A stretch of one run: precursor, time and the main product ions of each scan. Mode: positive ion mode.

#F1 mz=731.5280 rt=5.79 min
strong (above 10% of base peak):
186.1485, 238.1253, 346.1519, 600.2906, 608.9623, 668.0248, 700.3557, 709.9899, 711.7430, 723.0218

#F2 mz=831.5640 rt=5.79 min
strong (above 10% of base peak):
831.5663
weak (below 10%):
433.7985, 499.2036, 726.1954, 788.3307, 806.4049, 809.4589

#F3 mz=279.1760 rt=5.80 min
strong (above 10% of base peak):
201.0478, 202.0508
weak (below 10%):
81.0808, 134.0960, 162.0938, 162.1003, 173.0545, 243.1846, 261.1999, 262.1843

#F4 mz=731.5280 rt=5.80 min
strong (above 10% of base peak):
731.5377
weak (below 10%):
450.7347, 543.2006, 557.6730, 562.3002, 572.5041, 646.1033, 676.8586, 689.9442, 707.8951, 725.8181

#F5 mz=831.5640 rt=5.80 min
strong (above 10% of base peak):
831.5676
weak (below 10%):
767.0325, 798.8908, 801.3195, 801.8630, 809.8784, 824.0325

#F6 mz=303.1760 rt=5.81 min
strong (above 10% of base peak):
139.0507, 221.1286
weak (below 10%):
121.0342, 121.0414, 149.0242, 222.1321

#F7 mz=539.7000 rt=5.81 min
strong (above 10% of base peak):
100.0805, 114.0934, 115.0753, 127.0442, 133.1049, 210.1507, 213.1948, 220.1896, 227.1751, 228.1606, 241.1162, 254.8730, 268.2150, 276.7244, 307.0863, 310.2630, 323.2311, 324.7654, 326.2964, 340.2550, 355.2282, 367.9587, 381.8149, 389.8271, 395.2990, 405.3086, 420.3052, 435.3348, 438.3484, 446.3441, 447.3576, 454.3324, 483.2626, 493.8930, 510.8897, 523.3123

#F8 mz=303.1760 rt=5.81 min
strong (above 10% of base peak):
139.0508, 221.1289
weak (below 10%):
121.0396, 149.0230, 222.1329

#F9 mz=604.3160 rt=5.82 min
strong (above 10% of base peak):
146.0679, 221.1023, 432.5103, 461.1977

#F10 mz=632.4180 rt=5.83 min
strong (above 10% of base peak):
632.4328
weak (below 10%):
631.9239, 631.9443, 632.3010, 632.4881, 632.6168, 632.7466

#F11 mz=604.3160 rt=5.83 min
strong (above 10% of base peak):
114.0942, 379.7805, 387.6952, 401.6604, 449.7255, 523.3969, 538.9437, 596.3989

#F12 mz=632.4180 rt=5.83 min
strong (above 10% of base peak):
114.0943

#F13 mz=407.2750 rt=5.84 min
strong (above 10% of base peak):
100.1133, 114.0918, 128.0785, 148.1299, 155.1312, 196.1721, 210.1516, 213.1997, 327.2832
weak (below 10%):
83.0864, 115.0969, 132.1044, 139.1104, 140.0734, 148.1349, 162.1217, 164.1423, 182.1604, 209.1665, 210.1438, 220.1817, 220.2052, 228.1681, 229.1553, 231.0379, 268.2109, 296.1769, 322.2532, 323.2435, 333.2759, 334.1721, 339.2808, 341.2613, 361.2075, 389.2440, 390.3007

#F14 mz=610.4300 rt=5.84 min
strong (above 10% of base peak):
114.0945, 114.1048, 149.0290, 210.1544, 228.1607, 229.1691, 323.2291, 341.2350, 354.2421, 381.7994, 381.8209, 392.1111, 397.3012, 397.8042, 413.3427, 424.8421, 435.3291, 438.3652, 453.3407, 453.8304, 455.3363, 466.3811, 481.8731, 482.3722, 536.4106, 537.9095, 538.4169, 538.9111, 544.9009, 591.5959, 593.4236, 601.4480, 601.9532, 602.4451

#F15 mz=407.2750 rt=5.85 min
strong (above 10% of base peak):
96.0758, 114.0924, 148.1270, 182.1563, 196.1743, 210.1562, 213.1851, 213.2016, 326.2828, 326.2933
weak (below 10%):
84.0847, 96.0819, 148.1191, 155.1279, 166.1229, 172.1648, 197.1717, 209.1667, 210.1478, 220.1848, 220.1949, 228.1610, 254.2594, 268.2161, 270.1592, 276.2399, 277.2282, 278.2601, 322.2572, 325.1563, 333.7722, 341.2506, 349.2122, 390.2506, 396.3370, 398.3350

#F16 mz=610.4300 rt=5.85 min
strong (above 10% of base peak):
114.0901, 114.0989, 210.1479, 211.1646, 228.1643, 242.1418, 245.1880, 269.0442, 323.2446, 324.7513, 392.7299, 397.3123, 416.3149, 424.8377, 431.8297, 438.3568, 438.8362, 445.3436, 446.3529, 452.1857, 453.3513, 453.8309, 472.8542, 476.9727, 481.3745, 481.8798, 496.3005, 501.8734, 538.4235, 538.9084, 538.9269, 545.3939, 561.9022, 588.9128, 601.4567, 602.4521

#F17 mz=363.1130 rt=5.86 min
strong (above 10% of base peak):
74.0629, 91.0566, 114.0984, 137.0951, 138.0976, 138.1276, 186.1433, 189.0932, 196.1647, 201.0618, 203.1489, 204.9013, 217.0007, 226.0376, 229.0747, 232.0933, 233.1281, 235.1288, 236.1741, 238.1104, 260.1285, 261.0721, 261.1870, 262.1975, 268.1009, 274.1857, 281.1596, 284.0679, 289.1897, 307.1613, 314.1168, 322.1418, 323.1157, 323.1909, 345.1373, 345.1895

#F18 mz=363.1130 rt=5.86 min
strong (above 10% of base peak):
83.0850, 111.0436, 114.0930, 143.0807, 157.0688, 161.0761, 162.0183, 173.0592, 178.0990, 191.1033, 192.8638, 193.0709, 196.1384, 200.1431, 204.1001, 208.1281, 209.1733, 211.0248, 217.0703, 228.2906, 237.0936, 270.0775, 273.7036, 275.1221, 279.1207, 282.1479, 282.1745, 301.1917, 305.1314, 317.1888, 323.2125, 327.2471, 345.1719, 345.2077, 345.2294, 345.2578

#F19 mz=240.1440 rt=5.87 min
strong (above 10% of base peak):
210.1290, 211.1323, 224.1452, 225.1512, 226.1550
weak (below 10%):
144.0860, 170.0954, 171.1032, 181.9281, 183.1090, 196.1139, 197.1190, 198.1246, 211.1466

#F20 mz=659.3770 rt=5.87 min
strong (above 10% of base peak):
210.1850, 210.1940, 227.2138, 287.2383, 329.2378, 329.2523, 395.2566, 413.2627, 414.2690, 431.2740, 432.2725, 432.2944
weak (below 10%):
120.0900, 127.0486, 183.0627, 210.1774, 228.2109, 228.2274, 267.2021, 300.1917, 335.2360, 341.2446, 377.2508, 472.3628, 479.3545, 522.6130, 531.4246, 576.4134, 579.4438, 620.3229, 626.3359, 641.9977, 650.9380, 650.9822, 650.9999

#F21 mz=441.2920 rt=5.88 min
strong (above 10% of base peak):
100.1136, 114.0898, 114.0974, 155.1259, 162.1251, 196.1478, 198.0036, 228.1593, 245.1828, 249.0866, 268.2109, 283.2458, 296.2475, 297.2256, 314.2065, 323.2402, 342.1272, 343.3057, 378.3203, 397.3401, 398.3224, 424.1790, 424.2242
weak (below 10%):
112.1162, 132.1019, 143.0975, 149.0242, 185.1349, 207.0776, 209.1646, 239.1435, 316.1131, 324.1130, 341.2428, 345.7856, 424.6651

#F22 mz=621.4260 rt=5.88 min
strong (above 10% of base peak):
102.0675, 114.0918, 133.0850, 155.1013, 177.1346, 199.1288, 227.1848, 228.1710, 246.2030, 408.2796, 427.3278, 435.8185, 436.3169, 454.3430, 472.8514, 492.3714, 492.8663, 493.3606, 500.8701, 540.7751, 548.8872, 548.9125, 549.3971, 549.4189, 549.9039, 555.9024, 556.4124, 557.9053, 568.2209, 600.6653, 604.4763, 612.4247, 612.9362, 614.4462

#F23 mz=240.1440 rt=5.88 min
strong (above 10% of base peak):
196.1123, 210.1290, 211.1291, 211.1422, 224.1417, 224.1532, 225.1510
weak (below 10%):
144.0777, 170.1008, 172.1136, 196.1234, 197.1230, 198.1287, 226.1531

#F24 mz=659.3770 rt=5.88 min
strong (above 10% of base peak):
210.1806, 210.1900, 213.0954, 227.2060, 227.2190, 252.2003, 265.1171, 287.2294, 311.0439, 311.2338, 317.2251, 371.1359, 374.6807, 388.2892, 395.2587, 413.2500, 413.2701, 413.2858, 414.2700, 431.2642, 431.2820, 438.3016, 447.2612, 538.4266, 540.6907, 626.3346, 650.5119, 650.9816, 651.9654

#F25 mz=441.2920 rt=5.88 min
strong (above 10% of base peak):
100.1122, 114.0913, 132.1031, 196.1682, 209.1722, 210.1508, 218.1566, 228.1691, 277.1553, 296.2521, 315.0937
weak (below 10%):
83.0907, 149.0215, 155.1334, 166.0966, 166.1199, 169.0514, 171.1217, 174.0620, 193.1272, 195.1572, 202.1001, 203.1141, 210.1670, 213.1993, 228.1590, 230.2230, 273.0909, 291.1263, 296.7475, 299.1844, 303.2328, 305.2606, 349.2401, 378.3105, 398.3197

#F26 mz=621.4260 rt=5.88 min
strong (above 10% of base peak):
89.0574, 114.0941, 133.0859, 146.0919, 177.1127, 196.1708, 210.1517, 211.1444, 244.2148, 366.2433, 385.8013, 427.3122, 435.8235, 436.3309, 491.8821, 492.3584, 492.3734, 492.8579, 493.3759, 498.8651, 533.6738, 548.9138, 549.4025, 549.9059, 549.9315, 550.4032, 555.3580, 555.9003, 556.3913, 557.4138, 557.9151, 612.4382, 612.4540, 612.9448, 613.4255, 613.7796

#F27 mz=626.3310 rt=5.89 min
strong (above 10% of base peak):
491.4280

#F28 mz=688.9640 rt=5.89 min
strong (above 10% of base peak):
688.9766
weak (below 10%):
688.4610, 688.4886, 689.2850, 689.3101, 689.3401, 689.4064, 689.4211

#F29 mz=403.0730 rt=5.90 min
strong (above 10% of base peak):
149.0247, 171.0069, 207.0669, 229.0487
weak (below 10%):
137.0998, 150.0289, 185.0597, 190.1344, 197.0361, 208.0754, 229.0992, 230.0503, 230.0624, 331.2098, 363.1471, 386.2852

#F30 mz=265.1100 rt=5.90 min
strong (above 10% of base peak):
149.0219, 149.0314, 149.0634, 150.0298, 183.1149, 207.0652, 236.1423
weak (below 10%):
93.0742, 95.0526, 109.0580, 121.0286, 121.0357, 121.0665, 122.0301, 138.0211, 150.0249, 151.1262, 162.1261, 166.0771, 169.1162, 172.0989, 184.1134, 193.1060, 196.1165, 207.0747, 210.1259, 223.1304, 223.1420, 224.1341, 225.0092, 233.1215, 247.2257, 248.1450, 250.1679, 251.1627, 265.1082

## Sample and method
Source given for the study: cover crops
Study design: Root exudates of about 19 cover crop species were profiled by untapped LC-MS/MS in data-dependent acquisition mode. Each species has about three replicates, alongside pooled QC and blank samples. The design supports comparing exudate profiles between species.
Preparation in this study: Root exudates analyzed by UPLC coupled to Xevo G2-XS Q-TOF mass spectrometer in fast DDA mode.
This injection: material: root exudate
Dataset: CoverCrop RootExudates LCMS/MS DDA
Tags: cover crops
Repository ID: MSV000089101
